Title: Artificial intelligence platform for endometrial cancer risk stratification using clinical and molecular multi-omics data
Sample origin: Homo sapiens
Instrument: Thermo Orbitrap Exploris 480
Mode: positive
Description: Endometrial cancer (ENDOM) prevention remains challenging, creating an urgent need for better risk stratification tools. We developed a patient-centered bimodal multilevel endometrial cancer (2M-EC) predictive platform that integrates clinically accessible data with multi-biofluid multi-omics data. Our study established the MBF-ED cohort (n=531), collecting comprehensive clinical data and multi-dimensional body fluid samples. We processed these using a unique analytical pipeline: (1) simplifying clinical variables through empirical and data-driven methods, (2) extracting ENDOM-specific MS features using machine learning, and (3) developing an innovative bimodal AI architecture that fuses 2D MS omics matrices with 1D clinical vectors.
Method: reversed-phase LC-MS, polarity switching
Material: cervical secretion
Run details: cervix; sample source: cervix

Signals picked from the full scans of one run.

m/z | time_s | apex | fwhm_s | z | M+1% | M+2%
347.087 | 282 | 1.7e6 | 4 | 1 | 16 | -
252.157 | 282 | 6.4e5 | 4 | - | - | -
196.131 | 282 | 5.7e5 | 3 | - | - | -
251.185 | 282 | 5.2e5 | 6 | - | - | -
163.112 | 282 | 4.6e5 | 4 | - | - | -
665.854 | 282 | 3.9e5 | 4 | - | - | -
313.212 | 282 | 3.8e5 | 5 | - | - | -
327.201 | 282 | 3.4e5 | 5 | - | - | -
621.393 | 283 | 2.4e6 | 3 | 2 | 69 | -
102.091 | 283 | 2.4e6 | 10 | - | - | -
103.131 | 283 | 1.5e6 | 46 | - | - | -
332.164 | 283 | 1.1e6 | 4 | 1 | 14 | -
624.480 | 283 | 4.8e5 | 3 | - | - | -
120.044 | 283 | 4.6e5 | 4 | - | - | -
604.383 | 283 | 3.4e5 | 3 | - | - | -
643.406 | 284 | 2.2e6 | 3 | 2 | 60 | -
386.275 | 284 | 1.3e6 | 4 | - | - | -
808.832 | 284 | 6.1e5 | 4 | 2 | 71 | -
172.133 | 284 | 3.3e6 | 3 | 1 | 11 | -
194.115 | 284 | 2.8e6 | 6 | 1 | 7 | -
109.101 | 284 | 2.1e6 | 5 | - | - | -
155.107 | 284 | 1.1e6 | 5 | - | - | -
726.734 | 284 | 1.0e6 | 4 | 3 | 90 | -
173.117 | 284 | 8.4e5 | 4 | - | - | -
200.128 | 284 | 8.0e5 | 3 | - | - | -
243.157 | 284 | 6.5e5 | 3 | - | - | -
304.212 | 284 | 4.6e5 | 4 | - | - | -
434.948 | 284 | 4.3e5 | 3 | 3 | 89 | -
237.100 | 284 | 3.6e5 | 3 | - | - | -
665.419 | 285 | 1.8e6 | 3 | 1 | 36 | -
671.361 | 285 | 4.5e5 | 3 | - | - | -
182.118 | 285 | 4.2e5 | 3 | - | - | -
545.554 | 285 | 3.9e5 | 3 | - | - | -
464.299 | 286 | 8.1e5 | 3 | 3 | 64 | -
689.902 | 286 | 7.7e5 | 4 | 2 | 69 | -
458.624 | 286 | 4.5e5 | 5 | 3 | 72 | -
443.949 | 286 | 3.6e5 | 4 | 3 | 77 | -
687.432 | 286 | 1.6e6 | 3 | 2 | 67 | -
430.301 | 287 | 1.4e6 | 4 | 1 | 19 | -
709.445 | 287 | 1.2e6 | 4 | 2 | 75 | -
88.023 | 287 | 1.1e6 | 37 | - | - | -
478.975 | 287 | 9.5e5 | 3 | 3 | 82 | -
473.299 | 287 | 3.7e5 | 3 | - | - | -
329.157 | 287 | 3.5e5 | 12 | - | - | -
254.136 | 288 | 7.8e5 | 4 | - | - | -
192.102 | 288 | 4.3e5 | 4 | - | - | -
298.108 | 288 | 3.3e5 | 3 | - | - | -
102.091 | 288 | 2.7e6 | 5 | - | - | -
82.537 | 288 | 2.2e6 | 87 | - | - | -
276.127 | 288 | 1.9e6 | 3 | 1 | 15 | -
731.458 | 288 | 1.3e6 | 3 | 2 | 53 | -
493.650 | 288 | 1.1e6 | 4 | 3 | 67 | -
487.975 | 288 | 3.7e5 | 3 | 3 | 123 | -
242.284 | 289 | 3.3e6 | 4 | 1 | 20 | -
508.326 | 289 | 1.5e6 | 3 | 1 | 17 | -
123.117 | 289 | 9.1e5 | 4 | - | - | -
753.472 | 289 | 8.7e5 | 4 | 2 | 71 | -
165.051 | 289 | 8.4e5 | 131 | - | - | -
776.837 | 289 | 6.6e5 | 3 | 2 | 86 | -
340.259 | 289 | 5.4e5 | 8 | - | - | -
209.126 | 289 | 4.7e5 | 4 | - | - | -
380.252 | 289 | 4.6e5 | 3 | - | - | -
508.994 | 289 | 4.5e5 | 3 | 3 | 55 | -
502.650 | 289 | 4.3e5 | 4 | - | - | -
235.142 | 289 | 3.9e5 | 3 | - | - | -
474.327 | 290 | 1.4e6 | 3 | - | - | -
775.484 | 290 | 7.3e5 | 3 | 2 | 101 | -
74.060 | 290 | 4.4e6 | 28 | - | - | -
102.091 | 290 | 2.7e6 | 5 | - | - | -
523.001 | 290 | 1.4e6 | 3 | 3 | 116 | -
797.497 | 290 | 7.8e5 | 4 | 2 | 86 | -
532.335 | 290 | 5.5e5 | 3 | - | - | -
517.326 | 290 | 4.0e5 | 3 | 3 | 103 | -
537.676 | 291 | 1.8e6 | 3 | 3 | 72 | -
252.121 | 291 | 1.4e6 | 3 | - | - | -
546.677 | 291 | 5.6e5 | 3 | - | - | -
552.352 | 292 | 1.7e6 | 4 | 3 | 101 | -
779.518 | 292 | 6.9e5 | 10 | - | - | -
820.013 | 292 | 6.4e5 | 3 | - | - | -
154.120 | 292 | 5.8e5 | 51 | - | - | -
264.121 | 292 | 4.5e5 | 3 | - | - | -
296.147 | 292 | 3.5e5 | 3 | - | - | -
567.027 | 292 | 1.8e6 | 3 | 3 | 94 | -
90.526 | 292 | 1.8e6 | 33 | - | - | -
518.353 | 292 | 1.3e6 | 3 | 1 | 22 | -
751.398 | 292 | 4.8e5 | 3 | - | - | -
364.221 | 292 | 3.9e5 | 3 | - | - | -
731.408 | 292 | 3.8e5 | 4 | 3 | 116 | -
581.703 | 293 | 1.8e6 | 4 | 3 | 86 | -
701.493 | 293 | 1.1e6 | 3 | 1 | 46 | -
679.511 | 293 | 6.3e5 | 3 | 1 | 50 | -
736.071 | 293 | 5.5e5 | 5 | 3 | 128 | -
552.556 | 293 | 5.3e5 | 5 | - | - | -
863.536 | 293 | 5.0e5 | 3 | - | - | -
552.306 | 293 | 4.5e5 | 3 | 2 | 85 | -
345.152 | 293 | 3.7e5 | 7 | - | - | -
220.097 | 294 | 2.7e6 | 3 | 1 | 14 | -
202.086 | 294 | 2.0e6 | 3 | - | - | -
596.378 | 294 | 1.9e6 | 3 | 3 | 97 | -
857.471 | 294 | 7.3e5 | 3 | - | - | -
885.550 | 294 | 5.1e5 | 3 | 2 | 79 | -
752.401 | 294 | 4.7e5 | 4 | - | - | -
242.079 | 294 | 4.3e5 | 3 | - | - | -
779.883 | 294 | 4.2e5 | 11 | - | - | -
576.027 | 294 | 3.3e5 | 3 | 3 | 152 | -
218.212 | 294 | 1.9e6 | 3 | - | - | -
208.131 | 294 | 1.6e6 | 3 | - | - | -
611.388 | 294 | 1.2e6 | 4 | 3 | 66 | -
186.149 | 294 | 8.3e5 | 3 | - | - | -
952.521 | 294 | 6.6e5 | 11 | - | - | -
187.133 | 294 | 4.8e5 | 3 | - | - | -
590.704 | 294 | 3.8e5 | 4 | 3 | 140 | -
90.526 | 295 | 2.0e6 | 50 | - | - | -
625.729 | 295 | 1.6e6 | 4 | 3 | 76 | -
562.380 | 295 | 1.4e6 | 4 | 1 | 32 | -
857.270 | 295 | 5.7e5 | 15 | 2 | 84 | -
237.158 | 295 | 4.5e5 | 3 | - | - | -
640.405 | 296 | 1.6e6 | 5 | 3 | 94 | -
336.290 | 296 | 9.9e5 | 3 | - | - | -
655.080 | 296 | 1.1e6 | 3 | 3 | 93 | -
1071.587 | 296 | 5.0e5 | 11 | - | - | -
1144.472 | 296 | 4.6e5 | 8 | - | - | -
495.818 | 296 | 4.4e5 | 3 | - | - | -
952.855 | 296 | 4.2e5 | 10 | - | - | -
936.750 | 296 | 4.0e5 | 3 | - | - | -
606.406 | 297 | 1.2e6 | 4 | 1 | 30 | -
669.756 | 297 | 1.0e6 | 3 | - | - | -
761.383 | 297 | 6.0e5 | 4 | 1 | 40 | -
392.252 | 297 | 5.4e5 | 5 | - | - | -
936.660 | 297 | 3.6e5 | 11 | - | - | -
1144.916 | 297 | 3.5e5 | 5 | - | - | -
684.765 | 298 | 8.7e5 | 4 | - | - | -
517.832 | 298 | 6.4e5 | 3 | 2 | 66 | -
952.744 | 298 | 6.3e5 | 10 | - | - | -
1030.327 | 298 | 5.1e5 | 4 | - | - | -
506.825 | 298 | 4.2e5 | 5 | - | - | -
286.202 | 298 | 2.9e6 | 4 | 1 | 16 | -
699.106 | 298 | 1.1e6 | 3 | 3 | 83 | -
691.823 | 298 | 9.0e5 | 5 | 2 | 93 | -
529.089 | 298 | 7.1e5 | 3 | - | - | -
528.838 | 298 | 5.6e5 | 4 | 2 | 69 | -
959.220 | 298 | 4.8e5 | 3 | 2 | 99 | -
1071.337 | 298 | 4.4e5 | 4 | - | - | -
1071.460 | 298 | 3.4e5 | 9 | - | - | -
222.110 | 299 | 1.9e6 | 3 | - | - | -
650.432 | 299 | 1.1e6 | 4 | 1 | 38 | -
158.049 | 299 | 1.0e6 | 93 | - | - | -
154.123 | 299 | 9.3e5 | 3 | - | - | -
550.851 | 299 | 9.1e5 | 3 | 2 | 72 | -
539.844 | 299 | 9.0e5 | 3 | 2 | 67 | -
551.102 | 299 | 8.1e5 | 3 | - | - | -
540.095 | 299 | 7.5e5 | 3 | - | - | -
713.780 | 299 | 7.4e5 | 3 | 3 | 116 | -
182.118 | 299 | 7.4e5 | 3 | - | - | -
779.700 | 299 | 5.7e5 | 20 | - | - | -
952.633 | 299 | 5.6e5 | 13 | - | - | -
434.262 | 299 | 4.9e5 | 3 | - | - | -
983.579 | 299 | 4.7e5 | 5 | - | - | -
137.096 | 299 | 4.5e5 | 5 | - | - | -
983.723 | 299 | 4.0e5 | 5 | - | - | -
165.091 | 299 | 3.6e5 | 6 | - | - | -
248.126 | 300 | 1.3e6 | 3 | - | - | -
562.359 | 300 | 9.5e5 | 3 | - | - | -
562.108 | 300 | 9.4e5 | 4 | - | - | -
200.059 | 300 | 9.2e5 | 102 | - | - | -
728.456 | 300 | 8.1e5 | 4 | 3 | 134 | -
226.144 | 300 | 7.6e5 | 4 | - | - | -
261.131 | 300 | 5.3e5 | 93 | - | - | -
743.132 | 300 | 5.1e5 | 3 | 3 | 145 | -
1030.226 | 300 | 4.7e5 | 7 | - | - | -
227.128 | 300 | 4.3e5 | 3 | - | - | -
936.843 | 300 | 3.9e5 | 7 | - | - | -
861.135 | 300 | 3.5e5 | 9 | - | - | -
573.115 | 300 | 1.5e6 | 4 | - | - | -
583.871 | 300 | 1.2e6 | 3 | 2 | 72 | -
327.228 | 300 | 1.1e6 | 6 | - | - | -
584.121 | 300 | 1.0e6 | 4 | - | - | -
694.458 | 300 | 8.3e5 | 4 | 1 | 34 | -
561.858 | 300 | 7.7e5 | 3 | - | - | -
757.807 | 300 | 5.6e5 | 3 | 3 | 95 | -
301.118 | 300 | 5.1e5 | 4 | - | - | -
714.559 | 300 | 4.6e5 | 10 | - | - | -
345.275 | 300 | 4.1e5 | 3 | - | - | -
1147.509 | 300 | 4.0e5 | 5 | - | - | -
498.390 | 300 | 3.5e5 | 3 | - | - | -
594.877 | 301 | 1.0e6 | 4 | 2 | 112 | -
787.492 | 301 | 5.8e5 | 5 | - | - | -
772.483 | 301 | 4.7e5 | 3 | 3 | 112 | -
595.629 | 301 | 3.7e5 | 3 | - | - | -
579.865 | 301 | 3.5e5 | 7 | - | - | -
255.157 | 302 | 2.0e6 | 4 | - | - | -
617.141 | 302 | 1.6e6 | 3 | - | - | -
595.128 | 302 | 1.3e6 | 3 | - | - | -
606.135 | 302 | 1.2e6 | 4 | 2 | 61 | -
605.884 | 302 | 1.1e6 | 4 | 2 | 89 | -
616.890 | 302 | 1.1e6 | 3 | 2 | 80 | -
738.485 | 302 | 5.8e5 | 3 | - | - | -
816.844 | 302 | 4.1e5 | 6 | - | - | -
194.115 | 302 | 4.1e5 | 6 | - | - | -
351.226 | 302 | 3.9e5 | 3 | - | - | -
